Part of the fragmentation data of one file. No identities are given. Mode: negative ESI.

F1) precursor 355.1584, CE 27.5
```text
63.015  26
84.939  47
99.926  474
100.934  133
115.921  140
116.929  999
117.929  53
311.168  36
355.159  665
```

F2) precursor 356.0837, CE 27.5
```text
61.988  999
141.004  33
```

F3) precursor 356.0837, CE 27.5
```text
61.988  999
```

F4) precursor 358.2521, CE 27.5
```text
60.544  454
61.419  467
70.516  999
70.519  426
78.746  410
121.132  440
156.921  425
212.351  471
```

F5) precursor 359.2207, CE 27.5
```text
59.014  265
123.859  57
205.904  64
277.217  999
278.219  133
359.220  163
```

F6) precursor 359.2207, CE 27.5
```text
59.014  270
277.217  999
278.221  104
359.221  148
```

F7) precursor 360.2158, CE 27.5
```text
53.987  22
186.128  23
294.356  25
360.216  999
```

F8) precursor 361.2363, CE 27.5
```text
59.014  212
279.233  999
280.237  101
361.236  173
```

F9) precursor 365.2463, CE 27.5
```text
61.989  475
64.880  435
71.368  459
81.147  429
88.944  410
98.226  999
153.632  458
196.257  488
230.632  613
331.228  538
```

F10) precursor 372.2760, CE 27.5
```text
55.605  331
56.496  310
69.463  735
69.468  999
86.328  393
89.267  460
94.911  345
98.227  422
99.434  369
174.420  327
```

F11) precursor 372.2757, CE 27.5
```text
71.422  844
73.632  957
96.899  810
100.791  784
114.432  936
157.547  765
213.921  999
342.484  864
```

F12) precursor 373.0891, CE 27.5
```text
61.988  999
```

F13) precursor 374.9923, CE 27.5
```text
59.014  822
132.982  25
174.993  340
201.026  28
202.028  22
217.003  999
218.006  42
374.993  55
```

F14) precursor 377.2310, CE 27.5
```text
59.014  148
61.988  137
273.149  52
274.157  30
277.217  44
295.228  999
296.231  110
302.152  36
317.175  35
317.209  56
```

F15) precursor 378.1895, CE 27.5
```text
61.988  999
378.189  37
```

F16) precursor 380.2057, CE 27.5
```text
61.988  999
295.229  27
380.207  38
```

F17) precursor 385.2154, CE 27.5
```text
52.090  566
71.134  780
86.788  663
311.168  999
```

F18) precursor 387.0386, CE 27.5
```text
59.014  999
85.004  40
103.015  647
141.017  29
157.036  22
199.988  28
201.026  265
202.028  23
245.027  375
246.028  46
```

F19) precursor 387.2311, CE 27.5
```text
59.014  999
61.988  719
95.346  706
108.383  640
111.428  556
152.277  566
165.757  526
242.536  695
325.379  568
```

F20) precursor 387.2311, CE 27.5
```text
51.866  840
54.532  848
61.117  721
67.440  723
86.138  743
90.635  816
90.641  999
99.796  719
105.527  718
107.206  693
149.690  760
```

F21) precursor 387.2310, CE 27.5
```text
50.956  712
59.014  765
61.988  999
70.952  888
153.958  754
159.044  868
274.805  840
```

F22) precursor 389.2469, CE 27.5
```text
58.306  255
69.890  999
163.683  307
```

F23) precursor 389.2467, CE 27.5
```text
56.007  207
56.485  230
69.423  999
73.984  192
108.755  224
109.589  202
```

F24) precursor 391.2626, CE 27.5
```text
50.632  124
53.674  107
59.014  149
62.205  119
77.299  117
78.821  131
81.265  106
87.736  115
111.537  122
202.618  122
253.558  122
255.233  999
```

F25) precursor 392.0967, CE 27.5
```text
59.014  80
71.014  27
80.917  119
89.024  22
101.025  24
121.030  711
122.033  26
148.041  999
149.044  48
230.044  37
310.094  34
```

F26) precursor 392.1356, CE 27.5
```text
59.014  485
118.042  330
200.115  334
329.139  999
```

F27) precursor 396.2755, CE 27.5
```text
56.896  263
63.148  377
69.458  999
92.642  292
98.219  682
99.962  283
149.301  296
222.123  282
```

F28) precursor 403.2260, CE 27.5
```text
61.988  999
85.004  862
121.030  873
193.952  362
266.928  355
291.922  394
329.203  328
```

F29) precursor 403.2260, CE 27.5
```text
53.003  309
61.988  999
119.014  360
383.227  393
```

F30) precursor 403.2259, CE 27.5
```text
59.014  644
61.988  999
70.900  500
170.884  340
```

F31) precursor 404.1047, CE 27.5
```text
61.988  999
```

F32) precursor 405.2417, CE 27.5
```text
59.014  526
61.988  719
69.400  999
85.615  240
186.479  260
259.921  257
```

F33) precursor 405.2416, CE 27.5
```text
52.246  233
58.564  247
59.014  323
61.369  211
61.988  711
69.433  999
98.219  432
113.383  219
124.534  229
```

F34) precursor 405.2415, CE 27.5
```text
87.009  985
287.074  527
321.737  431
369.151  999
```

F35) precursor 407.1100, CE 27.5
```text
61.988  999
162.839  605
164.837  284
172.957  195
```

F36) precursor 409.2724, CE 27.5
```text
60.993  175
62.025  75
78.959  410
88.988  999
89.025  829
112.988  115
152.996  477
210.916  87
223.132  843
247.889  78
267.121  148
268.057  80
277.216  110
319.226  141
```

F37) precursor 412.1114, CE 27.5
```text
61.988  123
94.925  93
96.960  836
99.926  897
115.921  129
116.929  172
118.900  999
134.895  342
135.903  257
340.113  127
358.124  134
376.135  300
377.135  54
412.113  154
```

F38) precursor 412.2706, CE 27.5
```text
181.207  830
185.914  911
195.336  999
286.155  776
```

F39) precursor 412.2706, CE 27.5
```text
50.436  530
57.421  480
68.567  589
70.730  999
135.454  475
163.302  494
190.596  559
204.767  531
273.690  564
```

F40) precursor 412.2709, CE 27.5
```text
50.448  155
51.680  146
53.604  152
55.822  170
68.914  155
69.120  999
83.239  166
111.187  159
119.560  194
272.068  165
```

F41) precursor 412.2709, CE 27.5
```text
61.988  794
70.898  409
70.901  342
99.926  774
274.158  265
325.988  999
373.301  310
```

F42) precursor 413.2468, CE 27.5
```text
96.005  655
96.960  911
104.958  905
112.989  675
248.155  701
373.343  999
```

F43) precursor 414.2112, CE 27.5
```text
61.988  999
329.233  58
414.210  82
```

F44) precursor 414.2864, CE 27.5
```text
61.988  88
63.974  44
77.007  183
85.113  54
96.009  106
96.960  391
99.926  999
115.921  153
116.929  142
118.900  881
134.895  59
135.902  234
204.871  52
337.217  393
378.148  162
```

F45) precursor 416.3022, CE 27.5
```text
51.320  257
61.988  666
63.193  238
69.443  999
84.251  223
92.674  222
96.960  305
175.590  213
210.342  255
```

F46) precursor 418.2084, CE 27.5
```text
59.014  87
71.014  47
77.021  26
89.024  35
135.047  25
183.139  62
195.139  56
213.150  999
214.154  51
```

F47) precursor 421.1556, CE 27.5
```text
66.090  275
69.924  999
121.030  419
421.152  490
```

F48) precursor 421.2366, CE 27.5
```text
54.931  25
59.014  49
88.988  39
99.010  25
105.020  48
112.866  24
121.030  999
122.033  328
127.871  194
129.868  100
159.860  61
161.857  29
220.148  56
221.155  55
236.106  32
265.704  29
367.921  26
```

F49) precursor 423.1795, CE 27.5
```text
59.014  233
71.014  204
101.024  166
262.974  132
298.803  133
423.180  999
```

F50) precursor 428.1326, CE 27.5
```text
61.988  26
145.030  21
177.020  20
189.019  82
190.027  87
229.051  50
243.066  26
267.068  23
269.082  222
270.085  22
311.129  103
313.108  93
327.123  22
328.132  345
329.135  28
343.155  999
344.158  112
428.128  38
```

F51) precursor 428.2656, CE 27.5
```text
61.988  464
79.957  504
80.965  845
201.020  335
258.145  256
259.062  382
328.131  317
343.154  999
```

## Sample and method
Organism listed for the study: Clematis chinensis
Mass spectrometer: Q Exactive
Dataset: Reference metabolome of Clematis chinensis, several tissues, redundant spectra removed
